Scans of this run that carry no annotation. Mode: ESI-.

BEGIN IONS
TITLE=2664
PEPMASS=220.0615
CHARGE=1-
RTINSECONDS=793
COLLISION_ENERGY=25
71.0134 47
120.0453 20
202.0450 25
202.0498 88
202.0788 999
202.1010 103
220.0615 64
END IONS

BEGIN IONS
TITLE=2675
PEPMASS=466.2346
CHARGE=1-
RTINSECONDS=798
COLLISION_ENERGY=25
124.0765 40
166.0874 24
202.0444 34
202.0788 999
202.1012 113
202.1140 20
202.8873 25
253.1715 38
END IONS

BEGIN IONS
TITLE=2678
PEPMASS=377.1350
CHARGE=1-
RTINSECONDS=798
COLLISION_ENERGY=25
150.9392 22
202.0433 58
202.0788 999
202.1010 96
202.1075 43
202.8872 39
257.1299 220
258.1330 22
345.1098 49
END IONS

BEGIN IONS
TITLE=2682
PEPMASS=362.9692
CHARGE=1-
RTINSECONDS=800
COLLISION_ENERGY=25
118.9923 61
168.9893 170
202.0498 86
202.0788 999
202.1012 101
202.1140 23
202.8869 30
318.9800 182
END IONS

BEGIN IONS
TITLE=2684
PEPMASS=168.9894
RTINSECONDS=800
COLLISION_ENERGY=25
77.9975 29
97.0782 28
148.0358 36
168.9893 999
END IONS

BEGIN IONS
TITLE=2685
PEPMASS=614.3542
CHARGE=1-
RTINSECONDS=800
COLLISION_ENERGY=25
202.0319 22
202.0432 35
202.0788 999
202.1010 88
202.1078 50
202.8856 20
END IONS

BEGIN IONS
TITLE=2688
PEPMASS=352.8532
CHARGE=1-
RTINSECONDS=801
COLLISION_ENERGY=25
102.9485 40
146.9385 52
174.8788 27
190.9290 21
202.0436 53
202.0788 999
202.1010 99
202.1077 50
202.8888 22
218.8688 30
262.8580 21
END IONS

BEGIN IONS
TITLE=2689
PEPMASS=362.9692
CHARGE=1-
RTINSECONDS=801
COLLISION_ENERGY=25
118.9923 37
168.9893 106
202.0433 52
202.0788 999
202.1012 100
202.1076 54
202.8887 38
318.9799 93
END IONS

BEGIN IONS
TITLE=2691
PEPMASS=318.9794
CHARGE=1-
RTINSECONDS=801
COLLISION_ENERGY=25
118.9923 233
168.9893 574
202.0788 999
202.1011 115
202.1075 54
202.1199 23
318.9798 423
END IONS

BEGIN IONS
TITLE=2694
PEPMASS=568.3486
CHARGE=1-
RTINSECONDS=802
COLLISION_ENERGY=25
202.0788 999
202.1012 107
202.1078 49
END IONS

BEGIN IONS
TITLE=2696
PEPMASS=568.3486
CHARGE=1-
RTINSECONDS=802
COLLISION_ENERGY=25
202.0788 999
202.1013 98
202.1075 56
202.8878 25
END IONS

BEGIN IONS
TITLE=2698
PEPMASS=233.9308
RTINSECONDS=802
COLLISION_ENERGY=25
99.9453 41
143.9352 48
145.1062 21
189.0964 58
202.0435 67
202.0788 999
202.1013 112
END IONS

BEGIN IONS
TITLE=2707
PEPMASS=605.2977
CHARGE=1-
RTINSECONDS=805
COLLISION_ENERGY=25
202.0437 48
202.0788 999
202.1013 111
202.1074 41
313.1558 30
357.1461 25
436.2243 38
END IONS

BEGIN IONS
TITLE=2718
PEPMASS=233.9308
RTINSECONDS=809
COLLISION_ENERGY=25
99.9454 50
143.9352 42
145.1063 37
150.9370 21
189.0962 75
202.0788 999
202.1012 97
202.1074 45
202.1135 34
202.8877 39
END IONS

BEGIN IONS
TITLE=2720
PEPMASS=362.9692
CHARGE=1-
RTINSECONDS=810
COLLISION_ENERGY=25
118.9924 43
168.9893 153
202.0382 43
202.0504 66
202.0788 999
202.1012 107
202.1079 44
202.1134 42
318.9799 112
END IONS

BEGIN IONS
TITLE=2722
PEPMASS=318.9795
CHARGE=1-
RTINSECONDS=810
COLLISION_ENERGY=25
118.9924 230
168.9894 582
202.0435 73
202.0500 63
202.0788 999
202.1012 93
202.1073 46
318.9795 432
END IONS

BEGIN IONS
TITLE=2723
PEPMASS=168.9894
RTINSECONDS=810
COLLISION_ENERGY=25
59.9007 29
84.9399 30
161.8219 33
168.9893 999
END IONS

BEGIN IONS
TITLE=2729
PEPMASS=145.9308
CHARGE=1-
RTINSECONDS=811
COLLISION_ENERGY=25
78.9740 417
83.0498 786
94.9167 362
101.0605 999
END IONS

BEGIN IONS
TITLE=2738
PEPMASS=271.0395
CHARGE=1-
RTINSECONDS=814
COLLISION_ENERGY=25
113.0064 50
202.0501 81
202.0788 999
202.1010 93
202.1140 31
202.8869 34
END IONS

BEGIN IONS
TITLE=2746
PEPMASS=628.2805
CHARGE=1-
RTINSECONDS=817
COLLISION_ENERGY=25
124.0766 26
201.1033 24
202.0386 25
202.0433 31
202.0505 56
202.0788 999
202.1010 90
202.1078 45
202.1134 29
202.8875 31
END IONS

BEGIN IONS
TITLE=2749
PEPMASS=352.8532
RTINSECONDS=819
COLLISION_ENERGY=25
102.9485 45
146.9385 50
174.8788 36
190.9289 22
201.0705 25
202.0499 80
202.0788 999
202.1013 97
202.1074 41
202.1135 30
202.8875 24
236.8795 20
324.0337 24
END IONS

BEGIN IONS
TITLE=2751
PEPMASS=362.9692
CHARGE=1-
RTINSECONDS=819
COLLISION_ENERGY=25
118.9924 66
168.9893 210
202.0384 33
202.0427 23
202.0788 999
202.1010 90
202.1079 44
202.8873 22
318.9800 216
END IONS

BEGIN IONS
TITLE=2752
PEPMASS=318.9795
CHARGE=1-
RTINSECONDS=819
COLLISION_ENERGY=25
118.9923 214
168.9893 579
201.0716 23
202.0433 43
202.0788 999
202.1010 113
202.1077 69
202.1199 22
202.8887 23
318.9798 393
END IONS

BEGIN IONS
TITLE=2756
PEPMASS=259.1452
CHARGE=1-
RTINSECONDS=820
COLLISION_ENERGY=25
136.0766 87
202.0788 999
202.1012 114
202.1137 27
END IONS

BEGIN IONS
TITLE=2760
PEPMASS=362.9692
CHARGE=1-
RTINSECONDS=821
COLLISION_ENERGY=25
118.9922 51
168.9893 133
202.0388 24
202.0434 31
202.0788 999
202.1013 91
202.1073 52
202.1134 31
318.9800 133
END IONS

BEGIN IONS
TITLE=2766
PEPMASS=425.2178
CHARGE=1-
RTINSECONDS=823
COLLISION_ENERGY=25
151.0762 28
202.0432 37
202.0788 999
202.1013 106
202.1077 51
202.8869 30
349.2022 67
350.2055 20
END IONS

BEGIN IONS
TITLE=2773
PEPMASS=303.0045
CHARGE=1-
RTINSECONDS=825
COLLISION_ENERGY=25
145.9313 22
202.0445 40
202.0501 76
202.0788 999
202.1012 104
202.1140 22
202.8873 35
END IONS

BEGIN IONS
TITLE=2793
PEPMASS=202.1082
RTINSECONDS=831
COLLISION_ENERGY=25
69.9094 104
202.1078 999
END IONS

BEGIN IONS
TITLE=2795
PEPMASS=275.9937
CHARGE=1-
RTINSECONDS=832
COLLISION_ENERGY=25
101.9406 207
145.9306 278
202.0505 82
202.0788 999
202.1010 104
202.1075 40
202.8879 28
END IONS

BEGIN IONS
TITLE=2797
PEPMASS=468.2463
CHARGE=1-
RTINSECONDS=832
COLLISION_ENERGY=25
126.0192 22
127.0511 35
202.0444 43
202.0498 67
202.0788 999
202.1012 98
202.1073 45
202.8863 39
209.0931 36
END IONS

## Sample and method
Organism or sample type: Homo sapiens
MS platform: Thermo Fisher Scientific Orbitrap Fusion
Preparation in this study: Milk and stool extracted with ice-cold methanol (stool in methanol:water 1:1, bead-beaten), diluted 1:10; reversed-phase Luna C18 LC, Orbitrap Fusion, positive and negative mode, 120,000 resolution.
Clinical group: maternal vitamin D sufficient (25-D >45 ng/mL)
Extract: methanol
Material: infant stool
This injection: vitamin d status: High; chromatography: Reversed phase; Phenomenex Luna C18 (100 mm x 1 mm, 3-micron, 100 angstrom Pore)
Title: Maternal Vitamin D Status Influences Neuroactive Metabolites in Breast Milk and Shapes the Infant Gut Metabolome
